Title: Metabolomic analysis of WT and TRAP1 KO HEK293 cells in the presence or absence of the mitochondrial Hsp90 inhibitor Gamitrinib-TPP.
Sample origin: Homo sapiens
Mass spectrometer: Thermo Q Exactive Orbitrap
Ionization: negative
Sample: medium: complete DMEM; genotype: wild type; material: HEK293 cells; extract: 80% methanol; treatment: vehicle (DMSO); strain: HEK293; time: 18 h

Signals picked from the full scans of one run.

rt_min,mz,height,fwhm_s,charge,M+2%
12.47,165.031,4.3e4,98,-,-
12.47,131.986,4.0e4,16,-,-
12.49,499.042,8.0e4,15,-,-
12.49,209.950,5.9e4,7,-,-
12.49,219.176,3.4e4,6,-,-
12.49,138.988,2.8e4,17,-,-
12.49,248.957,2.7e4,6,-,-
12.51,100.004,2.6e5,397,-,-
12.51,323.029,2.2e5,17,-,-
12.51,380.027,1.9e5,9,-,-
12.51,637.064,1.7e5,11,1,-
12.51,335.158,1.2e5,18,-,-
12.51,465.029,9.9e4,18,-,-
12.51,391.059,9.1e4,11,-,-
12.51,210.042,6.3e4,6,-,-
12.51,459.021,5.7e4,16,-,-
12.51,256.237,4.8e4,133,-,-
12.51,293.136,3.7e4,13,-,-
12.51,269.996,3.4e4,8,-,-
12.51,182.034,3.1e4,5,-,-
12.53,126.031,2.5e5,291,-,-
12.53,210.040,2.1e5,11,-,-
12.53,156.999,1.9e5,486,-,-
12.53,504.000,1.6e5,10,-,-
12.53,261.109,1.2e5,13,-,-
12.53,247.985,1.1e5,18,-,-
12.53,817.125,1.1e5,10,-,-
12.53,383.994,8.7e4,11,-,-
12.53,365.983,8.2e4,12,-,-
12.53,337.001,7.5e4,18,-,-
12.53,135.032,7.4e4,95,-,-
12.53,154.015,7.3e4,230,-,-
12.53,351.016,5.1e4,13,-,-
12.53,198.958,5.0e4,9,-,-
12.53,158.989,3.6e4,9,-,-
12.53,362.103,3.3e4,9,-,-
12.53,128.072,2.8e4,7,-,-
12.55,613.146,4.3e5,11,1,6
12.55,338.989,1.5e5,12,-,-
12.55,122.025,1.0e5,27,-,-
12.55,116.929,5.8e4,14,-,-
12.55,417.038,4.7e4,7,-,-
12.55,209.013,4.5e4,24,-,-
12.55,201.052,4.0e4,13,-,-
12.55,155.009,3.7e4,106,-,-
12.55,162.041,3.4e4,11,-,-
12.55,487.010,3.4e4,17,-,-
12.55,139.999,2.7e4,9,-,-
12.57,228.958,3.1e5,10,-,-
12.57,247.040,2.8e5,11,-,-
12.57,307.151,2.4e5,16,1,-
12.57,260.089,2.2e5,12,-,-
12.57,233.078,2.2e5,11,-,-
12.57,839.111,1.0e5,10,1,-
12.57,508.012,7.0e4,15,-,-
12.57,351.970,6.1e4,12,-,-
12.57,659.046,6.0e4,10,-,-
12.57,130.015,6.0e4,74,-,-
12.57,248.973,5.2e4,20,-,-
12.57,247.967,5.2e4,7,-,-
12.57,248.965,4.2e4,9,-,-
12.57,710.060,4.1e4,10,-,-
12.57,149.024,3.6e4,21,-,-
12.57,202.036,3.5e4,7,-,-
12.57,396.017,3.2e4,5,-,-
12.57,175.061,3.2e4,5,-,-
12.59,167.997,3.7e5,12,-,-
12.59,628.062,2.9e5,9,1,-
12.59,303.035,2.6e5,15,2,-
12.59,188.057,1.8e5,7,-,-
12.59,342.956,1.7e5,10,-,-
12.59,420.934,1.1e5,9,-,-
12.59,684.061,1.0e5,11,-,-
12.59,448.004,1.0e5,11,-,-
12.59,159.030,9.9e4,20,-,-
12.59,269.941,9.0e4,9,-,-
12.59,402.923,7.2e4,10,-,-
12.59,239.035,6.4e4,13,-,-
12.59,195.906,6.2e4,9,-,-
12.59,325.185,6.1e4,20,-,-
12.59,861.093,5.8e4,7,-,-
12.59,183.041,5.0e4,13,-,-
12.59,316.044,4.8e4,5,-,-
12.59,181.010,3.9e4,10,-,-
12.59,151.521,3.6e4,10,-,-
12.59,155.010,3.0e4,7,-,-
12.59,155.035,2.9e4,65,-,-
12.61,497.102,3.9e5,11,1,10
12.61,145.062,3.4e5,7,-,-
12.61,363.984,3.4e5,7,-,-
12.61,194.906,3.2e5,11,-,-
12.61,306.989,2.4e5,7,-,-
12.61,215.033,2.4e5,6,-,-
12.61,208.935,2.0e5,6,-,-
12.61,219.062,1.9e5,9,-,-
12.61,124.007,1.6e5,7,-,-
12.61,210.932,7.5e4,6,-,-
12.61,320.011,7.5e4,5,-,-
12.61,272.884,5.1e4,10,-,-
12.61,128.040,2.7e4,10,-,-
